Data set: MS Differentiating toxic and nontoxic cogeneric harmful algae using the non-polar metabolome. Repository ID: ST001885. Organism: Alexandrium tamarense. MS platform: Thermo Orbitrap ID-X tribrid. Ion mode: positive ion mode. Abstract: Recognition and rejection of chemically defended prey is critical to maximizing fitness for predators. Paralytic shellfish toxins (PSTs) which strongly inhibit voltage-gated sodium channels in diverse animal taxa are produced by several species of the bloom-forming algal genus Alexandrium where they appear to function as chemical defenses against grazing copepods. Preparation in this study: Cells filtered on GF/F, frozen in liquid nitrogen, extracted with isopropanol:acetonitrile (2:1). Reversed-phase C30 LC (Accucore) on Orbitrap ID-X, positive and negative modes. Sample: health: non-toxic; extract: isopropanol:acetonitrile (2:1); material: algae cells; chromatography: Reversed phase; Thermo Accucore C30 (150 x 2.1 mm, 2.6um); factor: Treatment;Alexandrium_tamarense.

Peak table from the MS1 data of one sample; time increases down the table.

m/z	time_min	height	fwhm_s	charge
1064.849	6.83	1.4e6	4	1
891.527	6.83	1.2e6	3	1
884.734	6.83	1.1e6	4	1
1078.865	6.83	7.9e5	4	1
1006.807	6.83	4.4e5	3	1
1012.782	6.83	4.3e5	3	1
909.551	6.83	3.6e5	4	1
1506.089	6.83	3.2e5	3	-
1534.171	6.83	3.1e5	2	-
579.535	6.84	1.3e6	3	1
1211.110	6.84	1.3e6	2	1
1049.726	6.84	7.0e5	3	1
716.640	6.84	4.2e5	3	1
766.635	6.84	3.6e5	4	1
806.687	6.84	3.5e5	3	-
911.674	6.84	3.0e5	3	-
341.305	6.84	3.0e5	2	-
1007.289	6.85	1.2e6	3	1
934.749	6.85	1.2e6	3	1
911.687	6.85	7.7e5	3	-
1487.174	6.85	6.1e5	3	-
687.515	6.85	4.5e5	3	1
956.734	6.85	3.7e5	8	-
1000.797	6.85	3.6e5	6	1
804.671	6.85	3.3e5	8	-
1070.787	6.86	2.8e6	4	1
968.770	6.86	2.5e6	4	1
912.708	6.86	2.5e6	3	1
624.677	6.86	2.1e6	3	1
931.722	6.86	1.7e6	7	-
638.692	6.86	1.6e6	3	1
1000.760	6.86	8.2e5	6	1
1176.901	6.86	6.2e5	3	1
896.677	6.86	5.3e5	7	-
940.739	6.86	4.6e5	3	1
926.745	6.86	3.4e5	9	-
832.703	6.86	2.9e5	4	-
926.724	6.86	2.9e5	3	1
1122.785	6.87	2.1e6	4	1
1196.834	6.87	1.7e6	4	1
908.734	6.87	6.0e5	6	1
872.677	6.87	5.1e5	4	1
890.687	6.87	4.7e5	5	1
1536.186	6.87	4.0e5	3	1
819.821	6.87	3.6e5	3	1
563.587	6.87	3.3e5	6	1
905.606	6.87	3.3e5	5	1
1146.817	6.88	2.1e6	3	1
1308.913	6.88	1.4e6	4	1
882.719	6.88	9.4e5	5	1
990.754	6.88	6.2e5	4	1
1851.350	6.88	4.0e5	3	1
650.692	6.88	3.9e5	5	1
1178.865	6.88	2.8e5	3	-
922.693	6.89	1.7e6	3	1
961.703	6.89	1.6e6	3	1
955.621	6.89	7.4e5	3	1
859.655	6.89	5.9e5	3	1
570.546	6.89	5.5e5	3	-
946.692	6.89	5.0e5	3	1
976.739	6.89	4.6e5	3	1
654.640	6.89	4.0e5	3	-
553.519	6.89	3.9e5	3	-
855.669	6.89	3.8e5	4	1
1750.306	6.89	3.6e5	2	-
1007.634	6.89	3.3e5	3	1
1222.849	6.89	2.8e5	3	1
1096.802	6.90	2.1e6	3	1
850.713	6.90	1.4e6	3	1
1022.754	6.90	1.3e6	2	1
830.687	6.90	1.3e6	6	1
820.645	6.90	1.2e6	3	1
750.559	6.90	1.0e6	20	1
764.574	6.90	8.5e5	18	-
640.624	6.90	7.2e5	3	1
858.718	6.90	6.2e5	4	1
963.769	6.90	5.3e5	2	-
1063.800	6.90	5.2e5	3	-
853.574	6.90	5.2e5	4	1
846.661	6.90	4.8e5	4	1
1002.812	6.90	4.6e5	5	-
1756.266	6.90	4.1e5	4	-
758.630	6.90	3.4e5	4	-
981.773	6.90	3.3e5	3	-
980.770	6.90	3.1e5	8	-
887.674	6.90	3.0e5	4	1
932.734	6.91	2.1e6	6	1
928.739	6.91	5.2e5	4	-
1062.797	6.91	4.5e5	3	-
872.734	6.91	3.9e5	3	1
942.754	6.91	3.5e5	3	1
1166.865	6.92	7.4e5	2	1
835.642	6.92	5.7e5	4	1
863.616	6.92	5.1e5	3	1
937.689	6.93	7.8e5	3	1
765.578	6.93	4.5e5	5	1
393.298	6.93	3.1e5	4	-
413.266	6.93	1.2e6	9	1
893.555	6.93	3.2e5	3	1
1178.917	6.94	1.6e6	4	1
744.593	6.94	1.3e6	4	1
780.629	6.94	6.4e5	7	1
832.702	6.94	6.4e5	2	-
839.673	6.94	5.6e5	2	1
900.729	6.94	3.7e5	8	1
889.632	6.95	2.2e6	4	1
834.718	6.95	8.2e5	3	1
968.770	6.95	8.1e5	4	-
1192.881	6.95	7.8e5	4	1
915.647	6.95	7.2e5	4	1
552.433	6.95	4.3e5	5	-
872.677	6.96	4.7e5	8	1
965.663	6.97	1.7e6	3	1
899.695	6.97	1.1e6	4	1
553.440	6.97	1.0e6	4	1
1030.786	6.97	6.2e5	3	1
988.739	6.97	5.4e5	4	1
1044.802	6.97	4.5e5	3	1
1095.323	6.97	3.7e5	3	1
1016.849	6.97	3.5e5	4	1
946.771	6.97	2.9e5	4	1
978.833	6.98	2.3e6	4	1
1081.308	6.98	1.9e6	3	1
990.833	6.98	1.4e6	3	1
964.739	6.98	9.9e5	5	-
1004.849	6.98	9.4e5	3	1
948.708	6.98	7.2e5	3	1
1097.321	6.98	4.4e5	3	-
1107.323	6.98	2.9e5	2	1
918.755	6.99	2.6e6	3	1
862.692	6.99	2.5e6	3	1
822.661	6.99	5.3e5	4	1
1218.948	6.99	5.3e5	3	1
855.590	6.99	4.1e5	3	1
890.723	6.99	3.7e5	3	1
958.750	7.00	9.1e5	7	1
917.579	7.00	5.9e5	3	1
889.689	7.00	4.8e5	7	-
963.704	7.00	2.9e5	3	1
832.703	7.01	1.2e6	6	1
902.781	7.01	4.5e5	5	1
1085.847	7.01	4.1e5	4	1
892.703	7.01	3.1e5	6	1
747.608	7.01	3.0e5	6	1
1573.967	7.02	2.0e6	3	1
712.588	7.02	1.7e6	4	1
992.791	7.02	9.0e5	4	1
837.658	7.02	5.4e5	7	1
740.619	7.02	4.5e5	3	1
695.561	7.02	4.2e5	3	1
846.661	7.02	3.2e5	6	1
717.543	7.02	3.1e5	3	1
1090.802	7.02	3.0e5	4	1
1006.786	7.03	1.5e6	4	1
910.750	7.03	1.2e6	4	1
917.663	7.03	9.2e5	4	1
885.738	7.03	6.9e5	9	-
965.742	7.03	6.9e5	8	1
929.615	7.03	6.1e5	5	1
915.705	7.03	5.6e5	4	1
863.616	7.03	4.3e5	3	1
848.676	7.03	3.8e5	3	-
939.705	7.03	3.2e5	5	1
916.797	7.03	3.0e5	6	1
941.663	7.04	2.8e6	7	1
891.647	7.04	2.1e6	4	1
1020.802	7.04	1.0e6	4	1
934.750	7.04	9.6e5	6	1
1077.758	7.04	6.6e5	4	1
996.801	7.04	4.9e5	4	1
940.739	7.04	4.1e5	3	-
928.739	7.04	3.9e5	6	1
942.755	7.04	3.4e5	4	-
956.770	7.04	1.7e6	4	1
970.786	7.04	1.3e6	4	1
924.708	7.04	1.1e6	4	1
982.786	7.04	5.8e5	4	1
873.580	7.04	3.1e5	3	-
991.679	7.05	1.8e6	4	1
697.718	7.05	1.6e6	3	1
1032.802	7.05	1.2e6	3	1
1158.818	7.05	1.1e6	3	1
884.734	7.05	1.1e6	8	-
1014.754	7.05	1.0e6	3	1
1056.802	7.05	1.0e6	4	1
918.718	7.05	9.6e5	4	1
990.754	7.05	7.5e5	4	-
898.692	7.05	6.6e5	4	-
1046.817	7.05	6.3e5	3	1
1071.821	7.05	6.2e5	3	-
632.595	7.05	5.8e5	3	1
901.548	7.05	4.6e5	4	1
836.734	7.05	3.7e5	4	1
1007.653	7.05	2.9e5	3	1
974.723	7.06	1.9e6	4	1
967.679	7.06	1.8e6	4	1
711.734	7.06	9.0e5	3	1
1103.773	7.06	6.5e5	4	1
882.697	7.06	4.6e5	3	1
742.634	7.06	3.7e5	2	1
946.614	7.06	3.6e5	4	-
1229.820	7.07	7.3e5	4	1
810.719	7.07	5.9e5	4	1
1250.881	7.07	5.0e5	4	1
1056.820	7.07	4.6e5	3	-
1124.834	7.07	3.9e5	4	1
810.661	7.07	3.9e5	4	-
945.610	7.07	3.2e5	4	-
804.672	7.08	2.4e6	3	1
841.632	7.08	2.1e6	3	1
920.771	7.08	1.1e6	3	-
810.697	7.08	8.2e5	4	1
824.713	7.08	5.5e5	3	1
815.674	7.08	5.0e5	3	1
1099.863	7.08	4.2e5	3	1
984.765	7.09	1.1e6	8	1
716.619	7.09	4.9e5	3	1
834.718	7.09	3.7e5	4	-
863.674	7.09	3.6e5	9	-
809.627	7.09	3.0e5	3	1
536.577	7.10	7.2e5	4	1
937.769	7.10	3.7e5	8	-
989.720	7.10	3.6e5	4	1
623.682	7.10	3.0e5	4	-
893.663	7.11	2.3e6	3	1
1155.327	7.11	1.7e6	4	1
958.786	7.11	1.6e6	3	1
990.797	7.11	1.6e6	4	1
972.802	7.11	1.2e6	3	1
916.739	7.11	9.2e5	7	1
1169.342	7.11	5.6e5	4	1
915.719	7.11	4.7e5	4	-
1442.091	7.11	4.0e5	3	1
647.559	7.12	1.4e6	3	1
1272.128	7.12	5.4e5	3	1
959.652	7.12	4.7e5	4	1
1017.694	7.12	4.5e5	3	1
906.719	7.12	3.5e5	3	1
1022.817	7.13	2.8e6	3	1
966.755	7.13	2.4e6	3	1
950.723	7.13	1.0e6	4	1
965.734	7.13	9.9e5	3	1
878.745	7.13	7.8e5	4	1
1341.079	7.13	7.2e5	4	1
607.566	7.13	5.5e5	3	1
929.616	7.13	5.0e5	4	-
1568.249	7.13	4.4e5	2	1
994.786	7.13	4.0e5	3	1
565.603	7.13	3.9e5	5	1
980.771	7.13	3.7e5	3	1
715.546	7.13	3.5e5	3	1
666.724	7.13	3.2e5	3	1
1000.739	7.13	2.9e5	3	1
993.694	7.14	2.0e6	4	1
1058.817	7.14	1.4e6	3	1
1016.770	7.14	1.1e6	3	1
921.774	7.14	7.6e5	4	-
886.750	7.14	7.4e5	4	1
652.708	7.14	4.0e5	3	1
834.718	7.14	3.6e5	6	-
1072.833	7.15	8.2e5	4	1
1018.864	7.15	5.9e5	4	1
865.710	7.15	5.1e5	7	-
1032.880	7.15	4.3e5	4	1
1490.202	7.15	3.2e5	3	1
1096.852	7.16	1.9e6	4	1
906.755	7.16	1.8e6	4	1
948.786	7.16	5.8e5	3	1
824.677	7.16	5.3e5	4	1
786.659	7.16	4.8e5	3	-
1299.032	7.16	3.8e5	4	1
923.775	7.16	3.0e5	3	-
1113.878	7.16	2.9e5	3	-
970.786	7.16	2.1e6	4	1
874.692	7.16	1.4e6	4	1
858.719	7.16	9.3e5	13	1
1703.319	7.16	8.1e5	2	1
1708.274	7.16	7.2e5	3	1
902.723	7.16	5.3e5	4	1
992.849	7.16	5.0e5	3	1
936.766	7.16	4.6e5	8	-
1729.334	7.16	4.5e5	3	1
907.621	7.16	4.1e5	3	-
1734.290	7.16	3.6e5	3	1
843.542	7.16	3.2e5	4	1
848.677	7.17	1.5e6	3	1
881.606	7.17	6.8e5	4	1
798.661	7.17	5.9e5	4	1
565.245	7.17	4.5e5	3	1
787.664	7.17	3.9e5	3	-
836.734	7.17	3.8e5	5	1
933.619	7.17	3.2e5	3	1
748.645	7.17	3.1e5	4	-
479.392	7.18	1.6e6	51	-
913.711	7.18	1.3e6	3	-
812.677	7.18	1.2e6	3	1
862.749	7.18	8.3e5	3	1
1456.106	7.18	5.6e5	3	1
942.755	7.18	4.8e5	4	1
718.635	7.18	4.4e5	4	1
945.610	7.18	4.3e5	4	1
226.951	7.18	3.5e5	3	-
867.705	7.18	3.4e5	4	1
928.760	7.19	5.9e5	6	1
888.765	7.19	3.3e5	3	1
1034.817	7.20	6.2e5	3	1
992.770	7.20	5.2e5	3	1
969.694	7.21	1.6e6	3	1
1042.786	7.21	8.0e5	3	1
1048.833	7.21	5.7e5	3	1
1035.684	7.21	3.0e5	3	-
1476.984	7.21	2.9e5	2	1
1019.710	7.22	2.5e6	3	1
1229.346	7.22	1.6e6	4	1
1084.833	7.22	7.8e5	4	1
1098.849	7.22	6.6e5	3	1
916.729	7.22	5.2e5	8	1
1243.361	7.22	4.0e5	4	1
927.727	7.22	3.1e5	4	-
1501.967	7.24	2.0e6	4	1
912.765	7.24	7.2e5	12	1
859.622	7.24	3.3e5	4	-
922.786	7.25	2.8e6	4	1
866.723	7.25	1.4e6	4	1
721.578	7.25	7.7e5	4	1
744.654	7.25	5.3e5	4	1
883.622	7.25	5.1e5	4	1
800.716	7.26	2.8e6	4	1
850.692	7.26	2.1e6	4	1
909.637	7.26	6.5e5	3	-
1738.321	7.26	5.3e5	2	1
894.755	7.26	4.5e5	3	1
926.724	7.26	4.4e5	6	-
1733.366	7.26	4.1e5	3	1
1683.350	7.26	3.1e5	3	1
875.695	7.26	3.0e5	3	-
1707.350	7.26	2.9e5	3	1
1688.306	7.26	2.8e5	2	1
916.739	7.27	2.0e6	3	1
900.708	7.27	8.1e5	4	1
836.734	7.27	6.6e5	4	1
913.620	7.27	6.6e5	4	1
904.739	7.27	3.7e5	3	1
938.781	7.27	1.8e6	4	1
860.734	7.27	1.1e6	7	1
943.736	7.27	5.7e5	4	1
930.812	7.27	4.2e5	4	1
920.682	7.27	3.5e5	4	-
1405.987	7.27	3.1e5	4	1
762.661	7.28	1.3e6	4	1
870.755	7.28	7.6e5	4	1
774.661	7.28	4.5e5	7	1
1836.418	7.28	3.5e5	3	-
944.828	7.28	3.0e5	3	-
968.754	7.28	3.0e5	4	-
910.640	7.28	2.9e5	6	-
1024.833	7.29	1.8e6	4	1
812.677	7.29	1.3e6	6	1
968.770	7.29	1.2e6	4	1
856.739	7.29	1.1e6	4	1
791.616	7.29	8.9e5	4	1
918.754	7.29	3.3e5	9	-
1452.984	7.29	3.3e5	4	1
173.448	7.29	3.2e5	4	-
978.755	7.29	3.0e5	4	1
864.766	7.29	2.9e5	5	-
1074.848	7.30	2.6e6	4	1
1010.817	7.30	2.2e6	4	1
1018.786	7.30	1.9e6	4	1
1018.769	7.30	5.4e5	4	-
1046.817	7.30	3.1e5	3	1
824.713	7.31	2.2e6	4	1
838.729	7.31	1.4e6	4	1
754.635	7.31	6.3e5	3	1
1068.801	7.31	6.1e5	3	1
1011.684	7.31	5.2e5	4	1
910.750	7.31	3.9e5	6	-
961.668	7.31	3.1e5	4	1
1045.726	7.32	1.8e6	3	1
1110.849	7.32	5.8e5	4	1
1124.864	7.32	5.8e5	3	1
737.608	7.32	4.6e5	3	1
464.373	7.32	3.9e5	60	-
1143.369	7.32	3.7e5	3	1
810.698	7.32	3.6e5	4	1
1016.770	7.33	1.3e6	6	-
1402.968	7.33	1.3e6	4	1
1303.364	7.33	1.2e6	4	1
1319.380	7.33	6.2e5	4	1
952.739	7.33	3.4e5	5	-
1238.881	7.33	3.1e5	2	1
1018.828	7.34	5.7e5	3	1
1317.380	7.34	3.7e5	4	1
948.801	7.35	1.9e6	4	1
984.802	7.35	1.7e6	3	1
998.817	7.35	1.1e6	3	1
838.750	7.35	1.1e6	4	1
1327.063	7.35	1.1e6	4	1
843.705	7.35	7.3e5	4	1
815.693	7.35	6.1e5	4	-
